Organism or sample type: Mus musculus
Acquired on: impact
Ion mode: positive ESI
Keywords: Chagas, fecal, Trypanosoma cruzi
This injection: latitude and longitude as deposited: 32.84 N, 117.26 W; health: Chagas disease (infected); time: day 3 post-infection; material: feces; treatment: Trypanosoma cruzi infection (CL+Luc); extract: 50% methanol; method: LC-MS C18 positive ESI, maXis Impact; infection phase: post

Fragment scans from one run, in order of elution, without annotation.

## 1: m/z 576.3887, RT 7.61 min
++++ (>50%): 145.089,433.230,547.365. +++ (20-50%): 87.049,99.084,108.090,115.080,117.093,157.126,235.209,276.063,313.277,331.208,375.192.

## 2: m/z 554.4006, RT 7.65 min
++++ (>50%): 145.090,313.276. ++ (5-20%): 95.090,117.096,155.014,313.204,314.282,517.297,519.314,525.856. + (<5%): 146.091.

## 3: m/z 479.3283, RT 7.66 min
++++ (>50%): 395.260. +++ (20-50%): 165.094,187.040,327.200,328.201,396.262. ++ (5-20%): 104.111,133.104,177.096,397.262,461.305.

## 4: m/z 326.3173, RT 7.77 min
++++ (>50%): 308.297,309.282. +++ (20-50%): 83.090,93.074,95.091,97.106,121.105,135.121. ++ (5-20%): 62.066,69.075,79.059,81.074,105.046,107.089,109.105,110.108,111.086,111.121,123.119,136.124,139.115,149.136,186.225,247.247,265.258,310.285. + (<5%): 82.077,97.071.

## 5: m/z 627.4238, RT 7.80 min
++++ (>50%): 87.048,117.095. +++ (20-50%): 81.036,99.085,103.043,108.090,175.135,233.175,269.021,361.185,419.229,477.267,598.394,598.900,624.035,625.309. ++ (5-20%): 157.124,331.215,535.308.

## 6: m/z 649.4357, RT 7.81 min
++++ (>50%): 117.093,165.090,471.383,472.389,647.426. +++ (20-50%): 87.049,620.411.

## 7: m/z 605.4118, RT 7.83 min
++++ (>50%): 165.094. ++ (5-20%): 87.048,117.094,265.046,339.291,459.251,576.381,603.326. + (<5%): 111.117,133.102,166.098,175.135,247.037,431.391,441.240,460.256,491.275,569.387,576.884,603.428.

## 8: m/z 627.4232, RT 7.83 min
++++ (>50%): 117.095,175.137,624.033. +++ (20-50%): 87.049,103.043,157.122,269.017,361.185,477.262,545.373,598.402,625.309.

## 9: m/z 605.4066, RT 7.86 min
++++ (>50%): 165.093. +++ (20-50%): 117.095,145.094,265.048,339.290,459.243,603.324. ++ (5-20%): 157.124,247.040,313.197,460.255,603.440.

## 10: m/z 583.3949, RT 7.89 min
++++ (>50%): 145.090,339.290. +++ (20-50%): 554.378,554.880. ++ (5-20%): 313.189,340.295.

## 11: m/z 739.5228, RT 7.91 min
++++ (>50%): 86.101,120.085,263.142,459.359,737.489. +++ (20-50%): 116.075,233.167,261.163,460.362,737.988. ++ (5-20%): 87.105,117.096,121.087,175.136,264.146,346.275,347.286,364.288,477.374,478.376,624.437. + (<5%): 70.069,74.066,87.049,117.079,336.295,431.365,461.370.

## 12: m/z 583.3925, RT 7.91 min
++++ (>50%): 145.090,339.292. +++ (20-50%): 554.380,554.872,555.374. ++ (5-20%): 83.091,117.096,175.134.
